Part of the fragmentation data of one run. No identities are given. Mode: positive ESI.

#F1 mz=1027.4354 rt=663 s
minor (<10%): m/z 225.198 509.848 534.839 535.825 616.923 759.028 761.029 902.347
intermediate (10-50%): m/z 633.927 635.940 760.020
dominant (>50%): m/z 634.935 1027.430

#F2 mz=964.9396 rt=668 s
minor (<10%): m/z 947.835
intermediate (10-50%): m/z 929.786 947.811
dominant (>50%): m/z 88.113 929.743

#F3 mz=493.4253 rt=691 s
minor (<10%): m/z 60.082 88.114 307.109 363.162 364.169 370.024 412.097 420.244 458.179 476.181 476.304
intermediate (10-50%): m/z 103.132
dominant (>50%): m/z 102.129

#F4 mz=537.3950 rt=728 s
minor (<10%): m/z 147.068 221.085 281.052 282.279 327.973 416.034 455.234 459.196 477.199 504.108 520.146
intermediate (10-50%): m/z 282.051
dominant (>50%): m/z 537.397

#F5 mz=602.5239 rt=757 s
minor (<10%): m/z 212.120 525.208 537.263
dominant (>50%): m/z 88.113 602.520

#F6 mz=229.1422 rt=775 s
minor (<10%): m/z 64.978 82.948 167.963
intermediate (10-50%): m/z 54.940 95.967 128.960 168.984 169.964 187.995 188.005
dominant (>50%): m/z 127.955 170.967

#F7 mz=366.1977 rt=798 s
minor (<10%): m/z 296.918 314.919 331.948
intermediate (10-50%): m/z 88.114 201.045 366.195
dominant (>50%): m/z 279.095

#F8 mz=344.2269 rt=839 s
minor (<10%): m/z 88.114 152.062 153.070 168.058 215.023 228.090 229.106 233.039 251.048 327.202 344.228
intermediate (10-50%): m/z 98.985 174.991 251.000 327.009
dominant (>50%): m/z 327.078

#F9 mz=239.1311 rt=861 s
minor (<10%): m/z 127.053
intermediate (10-50%): m/z 59.056 80.948 80.955 105.034 180.975 197.087
dominant (>50%): m/z 163.077

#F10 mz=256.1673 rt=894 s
minor (<10%): m/z 59.051 69.962 84.081 89.061 133.084 135.965
intermediate (10-50%): m/z 105.035 113.950 127.086 195.956 196.003 256.168
dominant (>50%): m/z 154.977 163.077 239.133

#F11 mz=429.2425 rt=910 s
minor (<10%): m/z 102.122 102.130 182.950 341.014 371.151
intermediate (10-50%): m/z 88.114 376.928
dominant (>50%): m/z 429.241

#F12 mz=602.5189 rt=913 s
minor (<10%): m/z 88.076 212.116 525.233 555.268
dominant (>50%): m/z 88.114 602.518

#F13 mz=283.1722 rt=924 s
minor (<10%): m/z 80.952 80.978 104.992 128.955 138.967 165.005 171.034 223.067 242.023 264.925
intermediate (10-50%): m/z 96.950 163.025 164.008 171.024 180.983 181.976 181.985 183.010 222.921 222.968 222.985 223.120 227.086 264.951 283.174
dominant (>50%): m/z 102.969 114.962 162.989

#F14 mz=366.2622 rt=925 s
minor (<10%): m/z 181.061 203.051 220.973 223.109 245.939 261.871 261.976 262.001 282.178 283.137 283.171 286.887 296.917 305.032 305.930 306.039 306.097 306.160 314.925 324.186 331.950 347.933 348.974 349.236
intermediate (10-50%): m/z 201.046 366.262
dominant (>50%): m/z 88.114 279.092

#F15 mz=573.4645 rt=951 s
intermediate (10-50%): m/z 59.065
dominant (>50%): m/z 573.469

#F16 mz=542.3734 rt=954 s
minor (<10%): m/z 222.992 253.046 477.296
intermediate (10-50%): m/z 225.006 235.030
dominant (>50%): m/z 507.333 542.368

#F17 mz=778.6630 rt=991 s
minor (<10%): m/z 116.145 136.951 193.017 209.012 237.044 461.286 461.305 477.287 489.330 491.341 579.540 731.594 760.649
intermediate (10-50%): m/z 221.048 473.330 725.610 761.632
dominant (>50%): m/z 743.623 778.656

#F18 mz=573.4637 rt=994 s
minor (<10%): m/z 253.981
intermediate (10-50%): m/z 59.064
dominant (>50%): m/z 573.465

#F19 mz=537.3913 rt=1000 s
minor (<10%): m/z 147.064 281.052 282.277 327.971 342.017 416.042 459.188 477.208 504.109 520.138
intermediate (10-50%): m/z 282.053
dominant (>50%): m/z 537.395

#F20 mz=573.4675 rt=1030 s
intermediate (10-50%): m/z 59.063
dominant (>50%): m/z 573.465

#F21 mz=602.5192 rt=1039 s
minor (<10%): m/z 212.117 525.210 537.245
dominant (>50%): m/z 88.113 602.516

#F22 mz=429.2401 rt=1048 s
minor (<10%): m/z 89.116 102.134 368.960 369.025 384.969
intermediate (10-50%): m/z 88.117
dominant (>50%): m/z 429.241

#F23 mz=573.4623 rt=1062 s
intermediate (10-50%): m/z 59.063 513.182
dominant (>50%): m/z 573.471

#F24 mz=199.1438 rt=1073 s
minor (<10%): m/z 130.969 140.074
intermediate (10-50%): m/z 96.998 98.962 199.142
dominant (>50%): m/z 157.973

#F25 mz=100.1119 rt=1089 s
minor (<10%): m/z 53.041 53.047 55.078 58.069 59.064 59.070
dominant (>50%): m/z 55.059 83.088 100.114

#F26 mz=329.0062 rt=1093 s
minor (<10%): m/z 176.995 250.991 251.000 268.994
intermediate (10-50%): m/z 174.992 176.989 252.998
dominant (>50%): m/z 98.984 329.011

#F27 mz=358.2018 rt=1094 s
minor (<10%): m/z 98.975 152.064 154.935 196.911 214.955 247.055 256.879 265.065 274.973 277.999 295.956 297.996 298.951 313.142 317.013
intermediate (10-50%): m/z 358.199
dominant (>50%): m/z 256.965 341.094

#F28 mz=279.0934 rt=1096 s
minor (<10%): m/z 54.986 136.923 149.013 149.030 154.940 219.086
intermediate (10-50%): m/z 149.024 159.032 201.044 219.014 219.052
dominant (>50%): m/z 98.977 158.996 279.095

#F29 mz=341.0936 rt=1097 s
minor (<10%): m/z 228.084 228.094 229.041 296.958
intermediate (10-50%): m/z 165.070 234.973
dominant (>50%): m/z 341.090

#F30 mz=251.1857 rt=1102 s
minor (<10%): m/z 93.041 149.061
dominant (>50%): m/z 149.022 177.056

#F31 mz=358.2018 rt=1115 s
minor (<10%): m/z 98.977 149.026 151.052 152.061 154.928 165.071 166.071 185.101 196.922 205.086 214.950 214.959 228.094 229.041 247.048 251.042 257.007 265.060 274.973 297.962 297.995 298.957 313.148 316.988 317.022
intermediate (10-50%): m/z 358.199
dominant (>50%): m/z 256.964 341.093

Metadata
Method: positive ion mode
Run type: standard
Material: lipid standards
Data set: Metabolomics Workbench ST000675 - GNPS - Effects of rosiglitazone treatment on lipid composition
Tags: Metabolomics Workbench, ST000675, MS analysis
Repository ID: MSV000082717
